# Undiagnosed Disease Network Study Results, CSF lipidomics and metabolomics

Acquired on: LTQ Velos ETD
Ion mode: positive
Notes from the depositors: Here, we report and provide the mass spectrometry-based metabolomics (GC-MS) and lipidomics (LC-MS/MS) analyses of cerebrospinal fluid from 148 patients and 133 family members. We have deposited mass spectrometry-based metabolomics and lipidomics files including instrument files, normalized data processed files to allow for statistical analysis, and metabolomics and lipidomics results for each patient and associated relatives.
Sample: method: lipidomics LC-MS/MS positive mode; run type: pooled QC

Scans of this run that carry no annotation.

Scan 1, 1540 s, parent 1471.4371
Mass RA
1127.3644 3
1199.4668 2
1200.5110 6
1201.5238 7
1421.0485 3
1421.7653 16
1422.6934 79
1423.4607 100

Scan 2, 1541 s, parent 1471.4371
Mass RA
207.0694 8
209.1976 8
223.0638 15
237.0803 100
238.0805 17
281.0540 10
525.4812 7
574.8839 7
610.1320 7
922.0787 6

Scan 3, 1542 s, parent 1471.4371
Mass RA
1126.2629 3
1199.2454 5
1200.2581 9
1420.8253 24
1421.6171 61
1422.3372 100

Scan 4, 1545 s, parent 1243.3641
Mass RA
1058.1115 56
1141.0439 100
1168.9840 51
1185.4282 26
1225.1688 96

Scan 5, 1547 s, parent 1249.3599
Mass RA
415.1846 39
416.3743 32
1160.0488 46
1196.0801 45
1197.5610 77
1208.8051 48
1214.0201 54
1216.4807 100
1231.0210 91
1243.5548 39

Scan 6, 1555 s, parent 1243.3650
Mass RA
620.4987 8
755.6030 10
1116.4862 7
1143.1044 14
1159.5485 15
1181.6211 9
1184.7336 18
1208.6361 13
1225.9149 100
1227.0132 55

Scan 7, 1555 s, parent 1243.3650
Mass RA
351.1125 11
998.7922 15
1103.9655 11
1130.6663 17
1131.7981 16
1169.1345 15
1205.4319 13
1211.0178 12
1225.0978 100
1226.0157 94

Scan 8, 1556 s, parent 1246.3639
Mass RA
694.7259 27
1096.8491 24
1118.9052 40
1186.3972 22
1188.3118 25
1190.6732 32
1210.9902 26
1228.1746 100
1229.1436 32
1238.8538 25

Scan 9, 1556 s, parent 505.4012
Mass RA
253.1416 31
281.1579 19
283.0984 14
417.1537 23
445.2678 44
447.2343 33
487.3700 53
488.3907 76
496.8951 100
497.5073 46

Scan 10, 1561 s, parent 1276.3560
Mass RA
266.9606 7
281.0168 34
324.9482 10
340.9906 29
355.0355 100
415.0175 8
429.0439 97
503.0260 62
577.0068 10
1259.2483 11

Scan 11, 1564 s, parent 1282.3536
Mass RA
355.0123 5
356.0891 6
357.0737 8
358.1125 4
429.0664 5
430.0721 5
431.1631 8
505.0905 5
1265.2621 5
1282.3380 100

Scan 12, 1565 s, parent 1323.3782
Mass RA
356.0746 24
536.5504 24
615.3592 27
1150.8079 44
1190.8005 28
1245.2059 26
1263.1462 30
1267.8035 42
1291.1617 34
1305.0276 100
